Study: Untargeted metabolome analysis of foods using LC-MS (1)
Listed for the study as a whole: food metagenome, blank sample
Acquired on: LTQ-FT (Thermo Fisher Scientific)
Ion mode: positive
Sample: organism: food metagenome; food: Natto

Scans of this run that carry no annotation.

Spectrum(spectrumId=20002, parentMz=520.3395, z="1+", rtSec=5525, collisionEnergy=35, peaks=[(503.5156, 62), (502.4321, 100), (185.0237, 2), (184.0545, 23)])

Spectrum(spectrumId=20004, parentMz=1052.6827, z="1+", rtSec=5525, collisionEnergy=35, peaks=[(1034.6343, 100), (1016.5275, 13), (939.5608, 10), (921.4692, 21), (824.5848, 13), (693.4266, 11), (685.4284, 88), (667.5249, 9), (594.3781, 17), (441.2885, 10)])

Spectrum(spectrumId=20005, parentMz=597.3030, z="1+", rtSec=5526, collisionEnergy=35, peaks=[(579.2189, 29), (578.5262, 7), (561.2625, 18), (536.8873, 3), (440.4211, 9), (426.2934, 7), (412.3269, 22), (337.3934, 100), (335.1674, 3), (261.1249, 4)])

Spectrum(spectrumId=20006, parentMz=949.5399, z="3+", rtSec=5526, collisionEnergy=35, peaks=[(1999.7570, 38), (1995.0256, 35), (1945.3175, 24), (1922.9777, 69), (1904.8514, 100), (1333.1290, 66), (1276.5688, 42), (1123.9338, 21), (1095.6860, 30), (1046.0483, 29)])

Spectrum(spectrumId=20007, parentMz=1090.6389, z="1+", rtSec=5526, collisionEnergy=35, peaks=[(1072.6464, 16), (1062.7139, 12), (1018.6763, 15), (977.6526, 28), (846.4562, 100), (774.5862, 14), (748.5067, 5), (723.4784, 40), (610.3276, 4), (479.2599, 9)])

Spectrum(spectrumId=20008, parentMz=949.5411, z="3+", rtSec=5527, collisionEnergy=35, peaks=[(1953.1047, 36), (1928.3621, 27), (1922.2784, 100), (1333.6434, 48), (1333.0389, 36), (1276.8087, 53), (1195.0642, 20), (1095.6866, 39), (933.0997, 19), (889.3911, 22)])

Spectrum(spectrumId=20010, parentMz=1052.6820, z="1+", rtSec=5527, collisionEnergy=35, peaks=[(1034.5160, 100), (1016.5371, 15), (939.5065, 8), (921.6479, 17), (824.5205, 11), (693.3567, 11), (685.4241, 96), (667.4445, 9), (594.3829, 16), (481.2083, 8)])

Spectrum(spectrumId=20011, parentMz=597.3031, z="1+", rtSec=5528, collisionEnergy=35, peaks=[(582.5753, 3), (579.2514, 42), (578.5488, 13), (561.2626, 14), (547.6813, 3), (440.1227, 3), (426.3228, 4), (412.3274, 11), (337.3616, 100), (335.3692, 5)])

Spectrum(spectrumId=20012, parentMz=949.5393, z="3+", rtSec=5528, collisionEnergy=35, peaks=[(1983.3459, 100), (1965.0370, 9), (1947.1097, 17), (1911.9357, 12), (1870.3781, 8), (1333.2631, 37), (1276.6014, 25), (1195.0327, 9), (1095.5591, 21), (889.3027, 9)])

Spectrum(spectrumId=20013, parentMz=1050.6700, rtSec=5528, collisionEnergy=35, peaks=[(1032.6453, 100), (988.3634, 20), (891.8092, 22), (806.3424, 42), (699.6831, 43), (694.4374, 23), (690.1351, 18), (685.3657, 62), (610.6519, 19), (471.3950, 25)])

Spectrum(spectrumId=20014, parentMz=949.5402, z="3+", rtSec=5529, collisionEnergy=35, peaks=[(1988.5712, 44), (1966.5002, 30), (1962.2926, 100), (1916.0471, 52), (1914.9254, 41), (1905.6954, 92), (1895.5492, 83), (1858.6979, 36), (1333.1571, 45), (1276.5128, 30)])

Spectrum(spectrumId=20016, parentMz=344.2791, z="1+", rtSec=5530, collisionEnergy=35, peaks=[(327.2760, 2), (326.2904, 100), (308.2774, 4), (298.3159, 9), (213.2159, 4), (120.0183, 52), (101.9843, 7)])

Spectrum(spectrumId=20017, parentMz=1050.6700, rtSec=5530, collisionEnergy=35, peaks=[(1032.6714, 100), (1032.0566, 17), (919.3348, 41), (824.3678, 27), (699.6497, 19), (691.4485, 43), (685.4888, 45), (610.2416, 20), (441.2458, 17), (409.3942, 22)])

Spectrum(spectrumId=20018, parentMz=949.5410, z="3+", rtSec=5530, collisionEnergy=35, peaks=[(1991.5129, 19), (1988.3173, 20), (1954.9183, 17), (1953.3007, 57), (1333.3230, 100), (1276.4823, 40), (1195.1030, 20), (1124.1367, 37), (1095.5740, 60), (889.2083, 28)])

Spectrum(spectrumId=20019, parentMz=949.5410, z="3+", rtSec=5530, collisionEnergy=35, peaks=[(1997.6993, 44), (1996.9781, 33), (1995.1545, 32), (1993.7799, 41), (1985.0461, 23), (1975.3870, 36), (1967.0480, 35), (1938.7579, 100), (1922.1271, 35), (1908.5187, 22)])

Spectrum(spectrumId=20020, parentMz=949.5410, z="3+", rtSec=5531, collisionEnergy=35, peaks=[(1963.5228, 26), (1956.3231, 20), (1333.7246, 100), (1276.9506, 63), (1195.7485, 24), (1124.3892, 67), (1095.8619, 55), (1046.4172, 32), (989.8430, 24), (889.4846, 24)])

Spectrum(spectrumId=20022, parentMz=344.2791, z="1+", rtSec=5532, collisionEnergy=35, peaks=[(326.3083, 100), (322.0426, 2), (298.3297, 6), (294.8915, 1), (231.2235, 2), (213.1456, 3), (120.0139, 52), (101.9889, 9)])

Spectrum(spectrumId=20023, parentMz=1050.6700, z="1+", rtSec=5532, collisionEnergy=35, peaks=[(1032.7987, 30), (1032.1910, 34), (986.8092, 29), (919.4785, 21), (804.8003, 22), (699.4507, 68), (691.4683, 22), (685.4776, 100), (465.3667, 25), (433.0169, 30)])

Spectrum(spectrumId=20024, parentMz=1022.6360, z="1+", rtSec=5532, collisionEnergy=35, peaks=[(1004.4805, 41), (891.1447, 21), (685.5303, 100), (681.1403, 9), (663.3039, 44), (645.2523, 10), (582.3397, 9), (564.2803, 48), (451.0871, 9), (441.4010, 10)])

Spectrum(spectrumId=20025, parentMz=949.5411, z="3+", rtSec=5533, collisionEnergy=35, peaks=[(1995.9261, 87), (1987.6852, 55), (1986.8113, 11), (1985.9265, 87), (1976.6478, 100), (1975.9235, 11), (1970.8302, 27), (1962.6842, 25), (1955.1237, 20), (1929.0964, 36)])

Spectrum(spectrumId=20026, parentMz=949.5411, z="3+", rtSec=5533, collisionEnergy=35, peaks=[(1976.4855, 22), (1960.5321, 49), (1333.7400, 100), (1333.0238, 37), (1276.8129, 93), (1195.2985, 34), (1124.2789, 44), (1095.8024, 60), (1046.2800, 23), (889.4134, 67)])

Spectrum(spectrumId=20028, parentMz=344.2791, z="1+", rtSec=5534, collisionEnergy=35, peaks=[(327.2893, 1), (326.2119, 100), (308.3567, 2), (298.1862, 6), (213.1078, 2), (119.9774, 56), (101.9396, 5)])

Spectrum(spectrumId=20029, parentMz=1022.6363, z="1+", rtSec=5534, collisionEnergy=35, peaks=[(1004.6024, 28), (891.4595, 27), (778.2484, 8), (685.5207, 100), (663.4224, 40), (582.2083, 7), (564.2014, 28), (554.3441, 8), (536.2804, 9), (441.4366, 7)])

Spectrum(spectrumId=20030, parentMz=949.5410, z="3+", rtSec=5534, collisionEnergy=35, peaks=[(1996.6461, 22), (1991.9633, 28), (1987.5692, 34), (1983.6705, 100), (1982.3561, 39), (1976.4246, 63), (1968.3810, 15), (1963.1575, 23), (1952.1986, 25), (1942.6115, 14)])

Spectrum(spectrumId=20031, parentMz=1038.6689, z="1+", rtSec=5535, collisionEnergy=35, peaks=[(1021.5436, 100), (1020.5665, 13), (1003.6543, 14), (810.6971, 13), (694.4233, 15), (693.5054, 15), (688.4626, 12), (672.5107, 49), (671.4540, 35), (585.5178, 19)])

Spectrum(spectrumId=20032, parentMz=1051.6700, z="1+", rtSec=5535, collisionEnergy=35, peaks=[(1034.1554, 32), (1033.5312, 100), (1023.6624, 22), (892.5277, 44), (848.9314, 24), (806.9128, 18), (792.0336, 27), (700.5447, 32), (686.3528, 29), (568.5283, 34)])

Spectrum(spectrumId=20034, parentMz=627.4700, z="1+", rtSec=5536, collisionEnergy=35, peaks=[(617.4443, 2), (609.5731, 5), (608.9108, 4), (591.4873, 4), (457.2805, 11), (443.2946, 5), (440.2490, 100), (426.3314, 66), (412.2891, 15), (398.3318, 7)])

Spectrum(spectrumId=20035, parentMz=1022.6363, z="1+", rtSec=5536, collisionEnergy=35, peaks=[(1004.5378, 39), (891.3676, 31), (685.4948, 100), (681.3294, 10), (667.4003, 11), (663.2585, 53), (564.2839, 29), (536.2058, 8), (451.1036, 10), (441.3072, 9)])

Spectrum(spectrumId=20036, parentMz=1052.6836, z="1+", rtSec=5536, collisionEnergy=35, peaks=[(1035.6270, 60), (1034.5977, 93), (939.7205, 13), (921.5389, 23), (824.4869, 14), (693.3800, 16), (686.4668, 36), (685.4680, 100), (667.5509, 14), (594.2640, 17)])

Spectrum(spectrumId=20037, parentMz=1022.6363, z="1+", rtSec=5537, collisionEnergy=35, peaks=[(1005.5952, 59), (1004.7675, 10), (892.3032, 19), (864.4778, 12), (779.2628, 17), (686.4463, 100), (685.3917, 42), (664.2435, 46), (663.3304, 47), (565.3340, 32)])

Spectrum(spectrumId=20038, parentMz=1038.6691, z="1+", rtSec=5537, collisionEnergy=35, peaks=[(1021.6669, 100), (1020.6451, 37), (1003.6061, 18), (907.2991, 13), (672.4048, 37), (671.3959, 36), (594.4536, 13), (584.4089, 17), (469.3861, 13), (441.2142, 13)])

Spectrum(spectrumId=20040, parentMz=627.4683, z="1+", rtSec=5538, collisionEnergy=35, peaks=[(609.6809, 5), (608.8250, 10), (591.3638, 3), (552.5606, 2), (457.3420, 11), (440.8885, 2), (440.2372, 100), (426.2631, 75), (412.2606, 16), (398.3915, 7)])

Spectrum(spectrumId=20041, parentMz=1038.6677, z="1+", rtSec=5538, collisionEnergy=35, peaks=[(1020.4766, 100), (1002.9838, 12), (889.4609, 13), (814.4135, 14), (778.5498, 9), (693.3220, 10), (685.4184, 22), (671.4423, 59), (669.6268, 11), (584.4232, 32)])

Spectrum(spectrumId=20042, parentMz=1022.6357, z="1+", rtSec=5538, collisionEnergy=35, peaks=[(1005.4966, 33), (1004.4584, 24), (892.4297, 26), (891.3427, 20), (686.4680, 45), (685.4338, 100), (664.3618, 22), (663.3091, 54), (565.1848, 15), (564.2028, 36)])

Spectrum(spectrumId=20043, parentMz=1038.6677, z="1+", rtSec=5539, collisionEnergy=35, peaks=[(1021.6364, 100), (1020.5911, 34), (1003.7729, 20), (941.0040, 11), (790.3748, 11), (685.5776, 23), (672.5074, 32), (671.2449, 28), (585.5244, 21), (423.8430, 13)])

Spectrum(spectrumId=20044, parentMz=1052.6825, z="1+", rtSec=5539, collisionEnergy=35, peaks=[(1035.5707, 100), (1034.6812, 35), (1017.7297, 17), (922.5908, 19), (921.5518, 16), (825.5383, 17), (686.4386, 56), (685.4148, 88), (594.3204, 15), (441.3088, 15)])

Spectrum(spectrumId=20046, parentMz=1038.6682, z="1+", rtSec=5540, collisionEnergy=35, peaks=[(1020.6217, 100), (1002.4803, 24), (907.5551, 13), (810.6718, 19), (792.3584, 12), (693.5735, 12), (687.6829, 24), (685.5660, 49), (671.4642, 49), (584.4159, 30)])

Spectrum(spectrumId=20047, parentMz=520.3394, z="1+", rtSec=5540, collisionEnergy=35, peaks=[(511.0030, 3), (502.4069, 100), (184.0816, 16)])

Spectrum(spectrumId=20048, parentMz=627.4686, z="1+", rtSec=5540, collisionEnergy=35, peaks=[(610.6265, 4), (609.5650, 8), (608.9166, 7), (457.2928, 10), (454.3020, 10), (443.3911, 7), (440.3074, 100), (426.2437, 61), (412.3038, 25), (398.2298, 6)])

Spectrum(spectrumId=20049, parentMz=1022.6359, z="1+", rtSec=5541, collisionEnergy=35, peaks=[(1005.5796, 45), (1004.5797, 41), (892.4041, 21), (891.3199, 31), (778.4023, 21), (686.4697, 100), (685.3882, 91), (664.3496, 50), (663.2745, 71), (564.2543, 35)])

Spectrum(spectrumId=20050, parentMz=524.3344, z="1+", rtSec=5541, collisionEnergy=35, peaks=[(506.2649, 100), (313.3049, 51), (212.0538, 8)])

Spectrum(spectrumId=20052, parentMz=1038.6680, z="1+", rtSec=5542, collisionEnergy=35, peaks=[(1020.5056, 100), (1002.4043, 12), (907.6234, 8), (814.4810, 16), (687.4443, 10), (685.4902, 35), (683.5071, 8), (671.4456, 22), (584.4506, 37), (552.2348, 8)])

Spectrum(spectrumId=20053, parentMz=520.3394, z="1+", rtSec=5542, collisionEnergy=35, peaks=[(502.4290, 100), (184.0667, 15)])

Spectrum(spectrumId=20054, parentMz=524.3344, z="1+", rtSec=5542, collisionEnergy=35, peaks=[(506.2526, 100), (313.2907, 55), (286.1910, 2), (212.0978, 9)])

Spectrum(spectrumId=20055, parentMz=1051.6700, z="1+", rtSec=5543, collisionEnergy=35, peaks=[(1033.5449, 100), (1023.6746, 32), (920.1089, 31), (807.3218, 47), (806.2983, 31), (708.3347, 61), (707.5047, 42), (700.5597, 47), (686.3508, 35), (502.8338, 35)])

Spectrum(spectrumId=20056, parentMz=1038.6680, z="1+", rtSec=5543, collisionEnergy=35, peaks=[(1022.6388, 100), (1021.8748, 31), (815.4380, 13), (745.5986, 12), (687.4902, 17), (686.4812, 20), (672.4159, 21), (670.3478, 12), (585.5966, 22), (520.2742, 11)])

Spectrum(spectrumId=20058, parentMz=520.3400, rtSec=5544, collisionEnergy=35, peaks=[(510.9500, 3), (502.4272, 100), (441.5120, 1), (183.9831, 22)])

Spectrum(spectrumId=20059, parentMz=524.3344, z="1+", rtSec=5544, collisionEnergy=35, peaks=[(506.3868, 100), (505.7706, 14), (482.4337, 1), (313.2831, 58), (212.0465, 6)])

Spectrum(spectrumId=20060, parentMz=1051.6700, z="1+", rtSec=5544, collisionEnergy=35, peaks=[(1033.6188, 100), (920.0248, 59), (807.4915, 59), (789.1901, 45), (710.6850, 31), (686.0322, 54), (578.3120, 33), (520.5237, 35), (438.2643, 30), (352.1782, 39)])

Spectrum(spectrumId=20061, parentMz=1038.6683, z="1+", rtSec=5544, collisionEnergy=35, peaks=[(1022.5796, 100), (1021.9352, 35), (909.6088, 30), (815.2966, 27), (686.3978, 29), (667.4050, 18), (666.1882, 26), (586.5040, 27), (585.3684, 31), (552.5660, 18)])

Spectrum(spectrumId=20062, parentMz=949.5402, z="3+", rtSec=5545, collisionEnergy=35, peaks=[(1995.3129, 17), (1979.5212, 73), (1877.1047, 20), (1333.4261, 100), (1277.0167, 67), (1195.4182, 20), (1159.7739, 18), (1124.7253, 35), (1095.9034, 45), (889.4476, 46)])

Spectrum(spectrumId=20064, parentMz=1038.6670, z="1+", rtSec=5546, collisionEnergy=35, peaks=[(1022.4381, 100), (1004.3378, 13), (816.4401, 11), (687.5856, 25), (686.5992, 19), (685.8197, 16), (670.8002, 15), (586.2484, 12), (585.3953, 16), (584.5177, 16)])

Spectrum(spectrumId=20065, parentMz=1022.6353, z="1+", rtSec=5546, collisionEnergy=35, peaks=[(1006.4125, 100), (893.3451, 23), (780.1345, 24), (779.3428, 24), (687.3824, 93), (686.4680, 67), (685.5024, 30), (665.3143, 45), (664.3080, 65), (565.2446, 43)])

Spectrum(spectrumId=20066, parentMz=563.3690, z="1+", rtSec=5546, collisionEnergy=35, peaks=[(552.4426, 2), (545.3543, 7), (544.3298, 1), (496.9332, 1), (450.3401, 1), (382.3333, 100), (354.2484, 1), (341.1486, 1), (181.8314, 3), (165.0429, 1)])

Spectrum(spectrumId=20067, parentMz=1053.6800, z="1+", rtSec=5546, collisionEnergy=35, peaks=[(1035.5922, 100), (1034.3599, 15), (1017.5955, 10), (939.6091, 9), (922.7427, 12), (921.7695, 12), (809.2888, 10), (686.5662, 61), (685.5232, 42), (463.2909, 9)])

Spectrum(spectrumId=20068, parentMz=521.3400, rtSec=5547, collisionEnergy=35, peaks=[(503.4494, 46), (502.4086, 100), (185.1520, 1), (184.0081, 17)])

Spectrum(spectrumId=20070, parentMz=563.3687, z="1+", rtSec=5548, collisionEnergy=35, peaks=[(554.0201, 1), (545.6508, 3), (544.6802, 3), (511.2133, 1), (450.3458, 3), (417.4034, 1), (391.0726, 1), (382.3293, 100), (353.9215, 2), (182.0895, 8)])

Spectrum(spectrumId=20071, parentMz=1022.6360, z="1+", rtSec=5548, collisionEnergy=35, peaks=[(1006.5096, 94), (893.4023, 43), (687.5070, 84), (686.4315, 100), (685.4366, 34), (665.2457, 73), (664.2554, 46), (566.1598, 27), (565.2412, 32), (564.1865, 25)])

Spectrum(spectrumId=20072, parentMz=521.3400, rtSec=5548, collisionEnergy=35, peaks=[(511.8979, 2), (507.0824, 2), (503.5652, 63), (502.4578, 100), (185.0740, 1), (184.0167, 28)])

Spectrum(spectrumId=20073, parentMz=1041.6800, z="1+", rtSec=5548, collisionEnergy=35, peaks=[(1023.7312, 100), (1022.6997, 61), (1007.7720, 79), (882.3877, 60), (688.6201, 52), (686.5453, 58), (685.6074, 53), (667.2355, 53), (586.4347, 49), (553.6982, 67)])

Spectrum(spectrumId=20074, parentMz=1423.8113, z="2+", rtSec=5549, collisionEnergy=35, peaks=[(1993.4435, 13), (1991.0458, 100), (1988.3954, 18), (1984.4675, 21), (1967.1090, 12), (1965.6840, 42), (1963.2341, 20), (1957.3319, 26), (1943.2164, 13), (1937.9725, 58)])

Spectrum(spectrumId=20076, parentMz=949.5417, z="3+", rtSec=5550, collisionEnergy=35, peaks=[(1994.4080, 100), (1990.6117, 30), (1988.1744, 15), (1968.0927, 30), (1956.1337, 32), (1936.5828, 28), (1933.5730, 52), (1932.5164, 40), (1927.3448, 27), (1276.5989, 14)])

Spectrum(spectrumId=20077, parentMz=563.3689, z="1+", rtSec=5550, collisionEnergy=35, peaks=[(545.1591, 3), (493.0798, 2), (449.3349, 1), (382.3054, 100), (354.2132, 2), (182.1393, 3)])

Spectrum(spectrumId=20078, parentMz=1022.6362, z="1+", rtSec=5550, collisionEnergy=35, peaks=[(1006.6381, 78), (1005.6152, 48), (893.5298, 37), (687.5011, 100), (686.4958, 94), (685.4622, 44), (665.3848, 45), (664.2147, 61), (663.3064, 42), (565.3320, 31)])

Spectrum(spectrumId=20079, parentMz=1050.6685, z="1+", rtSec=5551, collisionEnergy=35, peaks=[(1034.6549, 72), (1016.3547, 16), (939.4158, 13), (921.4994, 21), (693.3218, 18), (685.4165, 100), (594.2963, 14), (576.2792, 13), (481.0955, 13), (441.2823, 10)])

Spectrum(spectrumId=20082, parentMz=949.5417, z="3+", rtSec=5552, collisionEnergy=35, peaks=[(1994.7156, 13), (1982.3119, 15), (1973.1752, 100), (1952.9973, 11), (1926.1202, 15), (1896.0209, 32), (1333.0262, 18), (1276.7067, 16), (1124.0983, 10), (1095.5470, 9)])

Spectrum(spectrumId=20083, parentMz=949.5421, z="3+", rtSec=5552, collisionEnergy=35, peaks=[(1995.1149, 76), (1976.6926, 76), (1967.3324, 43), (1959.1068, 100), (1901.3451, 69), (1333.6420, 63), (1333.0189, 83), (1276.7048, 78), (1195.1741, 59), (1095.5540, 38)])

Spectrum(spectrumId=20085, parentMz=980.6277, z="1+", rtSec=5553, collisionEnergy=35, peaks=[(962.5341, 52), (867.5170, 18), (849.4037, 23), (821.4501, 14), (752.4254, 8), (685.4190, 100), (667.3022, 9), (639.3292, 10), (621.3674, 7), (540.2592, 8)])

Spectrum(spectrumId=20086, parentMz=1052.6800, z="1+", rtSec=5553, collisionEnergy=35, peaks=[(1034.5994, 100), (1016.5940, 22), (921.4028, 17), (824.6158, 14), (808.5358, 8), (693.5051, 9), (685.4316, 86), (667.5711, 12), (594.1622, 19), (423.2540, 11)])

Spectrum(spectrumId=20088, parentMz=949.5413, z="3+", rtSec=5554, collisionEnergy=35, peaks=[(1930.3922, 32), (1877.7113, 17), (1333.4525, 100), (1276.8607, 63), (1195.2169, 39), (1124.0090, 27), (1095.5734, 25), (1046.2354, 27), (989.5965, 15), (889.2451, 47)])

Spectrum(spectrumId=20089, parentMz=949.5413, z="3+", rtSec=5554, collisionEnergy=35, peaks=[(1999.3542, 54), (1998.2971, 26), (1961.1881, 45), (1955.0042, 30), (1946.1169, 81), (1933.1171, 73), (1927.7958, 30), (1908.9016, 100), (1808.0641, 87), (1333.0712, 32)])

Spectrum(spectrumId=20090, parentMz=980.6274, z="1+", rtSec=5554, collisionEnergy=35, peaks=[(962.6384, 42), (944.5764, 6), (867.5401, 21), (849.4206, 15), (821.3673, 9), (685.4714, 100), (667.4377, 10), (639.3738, 7), (540.3182, 8), (441.2221, 6)])

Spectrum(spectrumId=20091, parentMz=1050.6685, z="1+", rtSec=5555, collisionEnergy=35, peaks=[(1033.0638, 80), (1021.9714, 21), (1006.4722, 21), (951.5859, 25), (806.5024, 100), (741.5829, 24), (734.6777, 22), (707.7415, 47), (699.4185, 24), (685.5461, 26)])

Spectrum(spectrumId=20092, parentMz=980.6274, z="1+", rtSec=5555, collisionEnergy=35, peaks=[(963.6412, 11), (962.5803, 45), (867.4308, 16), (849.4408, 18), (821.3696, 9), (686.5592, 14), (685.4849, 100), (639.3900, 8), (540.3325, 10), (441.3296, 9)])

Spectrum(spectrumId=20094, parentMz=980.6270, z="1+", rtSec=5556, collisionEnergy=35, peaks=[(962.6584, 39), (867.5471, 17), (849.4402, 21), (821.3795, 10), (752.4720, 10), (685.4639, 100), (667.4820, 9), (639.3752, 7), (540.2010, 6), (441.3076, 8)])

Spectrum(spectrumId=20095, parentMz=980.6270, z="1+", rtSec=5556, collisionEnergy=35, peaks=[(963.4895, 41), (962.5669, 42), (867.5911, 21), (850.5708, 14), (849.3610, 15), (822.5116, 9), (686.5251, 54), (685.4458, 100), (667.2623, 11), (540.2332, 13)])

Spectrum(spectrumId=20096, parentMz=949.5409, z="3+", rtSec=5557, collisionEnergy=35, peaks=[(1977.1610, 90), (1967.8138, 79), (1922.0304, 42), (1711.5808, 45), (1333.7415, 68), (1333.0663, 81), (1276.8036, 100), (1124.6304, 41), (1095.7245, 65), (889.3948, 40)])

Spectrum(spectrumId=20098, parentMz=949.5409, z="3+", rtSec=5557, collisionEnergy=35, peaks=[(1996.0221, 17), (1994.0804, 30), (1983.4167, 18), (1981.3807, 78), (1965.6077, 29), (1950.7147, 18), (1934.0023, 15), (1924.8899, 21), (1920.1384, 100), (1916.8674, 33)])

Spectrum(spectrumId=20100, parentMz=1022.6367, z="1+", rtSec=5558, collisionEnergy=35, peaks=[(1004.5702, 60), (891.2562, 41), (863.2687, 12), (778.4422, 10), (685.3434, 100), (681.2927, 10), (663.2436, 63), (582.2771, 9), (564.4225, 29), (554.1741, 12)])

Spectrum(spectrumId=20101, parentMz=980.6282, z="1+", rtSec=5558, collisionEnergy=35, peaks=[(963.5940, 35), (962.5413, 23), (868.3856, 12), (867.2186, 20), (850.5977, 12), (849.4877, 20), (686.5200, 48), (685.4542, 100), (667.3604, 10), (540.3107, 11)])

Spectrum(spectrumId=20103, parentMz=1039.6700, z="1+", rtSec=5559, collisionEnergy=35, peaks=[(1021.5291, 100), (1020.5873, 61), (1003.0513, 55), (796.6208, 18), (686.6174, 36), (683.6177, 20), (585.3638, 35), (584.4030, 33), (553.2874, 16), (552.2360, 21)])

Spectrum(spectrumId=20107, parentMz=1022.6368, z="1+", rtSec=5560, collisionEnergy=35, peaks=[(1004.4558, 37), (909.3297, 9), (891.2830, 32), (778.2660, 18), (685.4329, 100), (663.3562, 55), (582.2310, 10), (564.2063, 27), (451.0914, 13), (441.3474, 10)])

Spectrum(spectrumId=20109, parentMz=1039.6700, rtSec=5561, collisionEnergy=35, peaks=[(1021.6506, 100), (927.6399, 22), (794.5111, 26), (779.5002, 44), (638.4494, 24), (585.4583, 54), (584.4205, 42), (554.3292, 19), (536.1482, 21), (413.1586, 22)])

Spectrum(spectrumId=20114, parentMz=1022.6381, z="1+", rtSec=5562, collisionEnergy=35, peaks=[(1004.4570, 32), (909.1882, 7), (891.5183, 15), (863.7301, 10), (777.8696, 9), (695.3664, 9), (685.4579, 100), (663.3048, 51), (564.2112, 50), (441.2947, 10)])

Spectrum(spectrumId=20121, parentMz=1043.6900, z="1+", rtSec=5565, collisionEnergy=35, peaks=[(1025.6359, 54), (957.2461, 45), (955.8058, 19), (938.7533, 26), (818.5399, 100), (781.1467, 15), (627.6844, 46), (574.4786, 33), (570.5599, 28), (313.8428, 33)])

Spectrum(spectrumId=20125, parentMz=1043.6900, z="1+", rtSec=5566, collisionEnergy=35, peaks=[(1026.0505, 22), (1025.4275, 100), (979.7064, 41), (961.7927, 15), (931.6738, 16), (883.8713, 17), (805.0052, 16), (800.7897, 29), (720.0881, 17), (707.4399, 23)])

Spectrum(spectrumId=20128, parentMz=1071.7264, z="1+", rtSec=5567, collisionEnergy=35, peaks=[(1055.0897, 27), (1053.5676, 100), (1007.6639, 83), (828.6990, 38), (827.1384, 36), (720.4247, 48), (680.4549, 31), (656.3134, 34), (554.6235, 94), (491.4417, 28)])

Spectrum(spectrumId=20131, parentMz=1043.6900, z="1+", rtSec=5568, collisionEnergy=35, peaks=[(997.4634, 90), (930.5061, 21), (912.7146, 100), (815.6079, 46), (781.6140, 60), (489.7981, 60)])

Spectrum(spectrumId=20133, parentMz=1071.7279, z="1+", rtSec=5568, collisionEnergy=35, peaks=[(1069.6646, 48), (1035.2943, 100), (972.1549, 53), (970.4274, 69), (828.6838, 75), (827.8698, 77), (720.5494, 48), (719.6476, 71), (696.5720, 90), (607.5150, 91)])

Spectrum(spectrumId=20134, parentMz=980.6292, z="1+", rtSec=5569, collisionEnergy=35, peaks=[(964.4901, 27), (963.4856, 51), (868.4692, 21), (851.4556, 11), (850.4127, 18), (822.4674, 14), (687.4331, 46), (686.4232, 100), (685.3856, 42), (540.3088, 13)])

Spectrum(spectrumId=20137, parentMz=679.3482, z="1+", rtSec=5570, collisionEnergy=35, peaks=[(661.6526, 2), (255.0486, 100), (227.1311, 2)])

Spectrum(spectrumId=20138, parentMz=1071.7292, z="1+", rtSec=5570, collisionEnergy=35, peaks=[(1053.6121, 35), (1036.0872, 19), (1007.9473, 20), (756.1383, 46), (720.4205, 100), (707.7819, 22), (601.3595, 19), (565.7565, 18), (561.1788, 17), (409.1595, 25)])

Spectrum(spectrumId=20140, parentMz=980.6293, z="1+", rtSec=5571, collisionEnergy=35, peaks=[(964.6277, 35), (963.6277, 45), (869.3712, 15), (868.4629, 20), (851.4701, 15), (850.4630, 20), (822.4629, 14), (687.5950, 51), (686.4089, 100), (685.4998, 41)])

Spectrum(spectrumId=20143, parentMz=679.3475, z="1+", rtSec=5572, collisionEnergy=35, peaks=[(643.7073, 1), (255.0358, 100), (226.9409, 1)])

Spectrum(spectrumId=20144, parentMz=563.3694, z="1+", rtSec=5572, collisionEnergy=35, peaks=[(546.5848, 1), (544.9222, 2), (507.3273, 1), (391.1674, 2), (382.3121, 100), (354.2446, 2), (352.3045, 1), (323.1968, 1), (263.3232, 1), (181.9812, 6)])

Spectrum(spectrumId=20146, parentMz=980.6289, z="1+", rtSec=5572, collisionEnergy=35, peaks=[(964.6160, 51), (963.6702, 61), (868.4042, 15), (850.5405, 21), (737.3361, 13), (687.4779, 60), (686.5391, 100), (685.4719, 56), (537.2373, 11), (441.3845, 12)])

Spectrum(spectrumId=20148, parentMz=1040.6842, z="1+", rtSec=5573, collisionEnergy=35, peaks=[(1023.8694, 13), (1022.8324, 34), (909.3604, 20), (795.7744, 11), (778.6488, 12), (685.4457, 100), (681.3069, 66), (667.6229, 9), (582.1726, 27), (441.3074, 19)])

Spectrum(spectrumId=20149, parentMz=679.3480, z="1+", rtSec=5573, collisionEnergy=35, peaks=[(661.1702, 2), (255.0632, 100), (199.1968, 1)])

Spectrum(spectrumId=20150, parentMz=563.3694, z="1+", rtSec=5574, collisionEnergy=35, peaks=[(545.6174, 3), (544.9929, 1), (531.0752, 1), (474.5744, 1), (431.2993, 2), (389.2007, 1), (382.3013, 100), (182.0046, 5)])

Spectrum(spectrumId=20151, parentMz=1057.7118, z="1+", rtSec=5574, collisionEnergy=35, peaks=[(946.7838, 83), (876.5520, 81), (832.7489, 44), (815.7020, 55), (814.3772, 100), (743.4078, 53), (708.8710, 55), (687.7864, 49), (597.2606, 39), (566.2478, 88)])

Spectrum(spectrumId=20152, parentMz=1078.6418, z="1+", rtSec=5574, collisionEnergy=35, peaks=[(1061.6965, 10), (1060.6239, 8), (1015.6371, 9), (966.6881, 8), (965.5330, 11), (835.6328, 71), (834.5359, 100), (724.5427, 34), (723.4304, 41), (479.3216, 6)])

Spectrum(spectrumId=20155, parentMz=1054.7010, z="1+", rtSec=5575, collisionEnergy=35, peaks=[(1036.5579, 100), (923.6206, 29), (846.7297, 32), (824.5638, 33), (711.4257, 36), (688.4714, 19), (686.4680, 64), (573.6263, 26), (460.5013, 22), (437.7103, 27)])

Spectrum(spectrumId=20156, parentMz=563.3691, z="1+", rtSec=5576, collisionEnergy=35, peaks=[(545.3292, 5), (544.2889, 2), (541.3450, 1), (477.8803, 2), (457.0414, 1), (451.3291, 1), (382.2305, 100), (354.2838, 2), (258.8522, 2), (182.0278, 5)])

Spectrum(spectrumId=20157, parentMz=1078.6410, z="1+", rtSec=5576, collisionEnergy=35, peaks=[(1061.5171, 8), (965.4625, 17), (895.6472, 13), (894.7042, 11), (835.4901, 100), (834.4865, 72), (762.6942, 9), (724.4965, 22), (723.5604, 60), (479.2805, 7)])

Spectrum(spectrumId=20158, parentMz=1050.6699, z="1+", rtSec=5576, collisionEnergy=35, peaks=[(1032.4706, 43), (919.5066, 25), (806.5283, 8), (691.3694, 12), (685.4381, 100), (610.3066, 8), (592.2701, 19), (570.5374, 7), (554.2546, 11), (479.1838, 11)])

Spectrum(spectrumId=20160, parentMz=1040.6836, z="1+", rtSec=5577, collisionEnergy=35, peaks=[(1023.6681, 27), (1022.5962, 52), (909.4536, 39), (686.4778, 21), (685.3604, 100), (682.5181, 15), (681.5112, 45), (680.9003, 22), (582.3218, 11), (441.2163, 12)])

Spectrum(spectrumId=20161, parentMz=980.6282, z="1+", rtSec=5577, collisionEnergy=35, peaks=[(962.6196, 48), (867.4816, 17), (849.5547, 15), (821.3740, 11), (752.4705, 8), (685.4492, 100), (667.5634, 10), (639.3929, 9), (540.2866, 7), (441.3417, 8)])

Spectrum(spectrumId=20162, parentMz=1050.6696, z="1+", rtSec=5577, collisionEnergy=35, peaks=[(1032.5894, 61), (919.3820, 49), (901.5059, 11), (806.0078, 10), (691.4777, 19), (685.5005, 100), (592.1354, 32), (479.2654, 13), (461.3296, 10), (366.2673, 16)])

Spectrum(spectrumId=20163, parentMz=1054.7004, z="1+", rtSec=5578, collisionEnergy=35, peaks=[(1036.6604, 100), (922.5299, 15), (908.6123, 21), (877.3904, 18), (747.6639, 24), (726.4501, 29), (708.4071, 14), (686.6931, 14), (555.2797, 14), (527.3624, 12)])

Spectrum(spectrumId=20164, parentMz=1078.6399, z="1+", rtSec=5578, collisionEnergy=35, peaks=[(1061.6948, 8), (1060.7300, 10), (1015.7169, 14), (1014.8348, 11), (966.5840, 14), (965.6403, 19), (835.5403, 49), (834.5359, 100), (724.6119, 25), (723.4599, 62)])

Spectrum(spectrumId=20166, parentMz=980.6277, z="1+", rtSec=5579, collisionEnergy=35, peaks=[(962.5301, 57), (867.4299, 20), (849.4341, 17), (821.4564, 10), (752.4738, 8), (685.4427, 100), (667.4317, 9), (639.3165, 12), (540.3570, 9), (441.2759, 8)])

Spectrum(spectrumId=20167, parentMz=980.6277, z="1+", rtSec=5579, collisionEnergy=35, peaks=[(963.6461, 15), (962.5476, 43), (867.4380, 18), (850.4846, 8), (849.4127, 16), (686.4226, 22), (685.4371, 100), (667.4072, 10), (639.2557, 11), (540.3190, 10)])

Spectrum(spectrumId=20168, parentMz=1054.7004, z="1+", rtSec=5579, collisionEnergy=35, peaks=[(1036.7737, 100), (1036.1718, 90), (955.5824, 48), (839.6235, 9), (687.5204, 64), (510.2485, 33)])

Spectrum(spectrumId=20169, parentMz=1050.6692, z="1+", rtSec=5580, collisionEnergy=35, peaks=[(1033.7385, 64), (1032.5979, 34), (920.2710, 25), (919.4513, 19), (692.3429, 12), (691.3781, 17), (686.4873, 90), (685.4155, 100), (610.3552, 18), (592.2979, 18)])

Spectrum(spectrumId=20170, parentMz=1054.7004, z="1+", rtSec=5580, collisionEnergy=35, peaks=[(1037.6646, 100), (986.1533, 39), (942.5400, 83), (922.5811, 26), (884.7023, 39), (810.3507, 37), (685.4640, 34), (615.1583, 48), (424.1346, 42), (342.3386, 33)])

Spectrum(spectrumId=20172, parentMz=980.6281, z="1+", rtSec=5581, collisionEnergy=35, peaks=[(962.6236, 35), (867.3708, 14), (849.5526, 15), (821.3997, 12), (685.4813, 100), (667.5658, 9), (639.4669, 7), (554.4490, 6), (540.3433, 8), (441.3751, 6)])

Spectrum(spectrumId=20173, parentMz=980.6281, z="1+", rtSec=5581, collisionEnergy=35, peaks=[(962.5315, 44), (867.4855, 15), (849.5092, 15), (821.4340, 8), (686.4414, 10), (685.4583, 100), (667.4504, 9), (639.3733, 10), (540.2988, 10), (441.2863, 8)])

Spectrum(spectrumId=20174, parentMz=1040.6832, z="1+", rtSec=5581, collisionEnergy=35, peaks=[(1024.3154, 100), (1023.4160, 28), (1006.7999, 41), (951.6105, 29), (856.6331, 22), (794.4536, 23), (719.3370, 52), (687.5214, 24), (445.4765, 29), (340.1048, 39)])
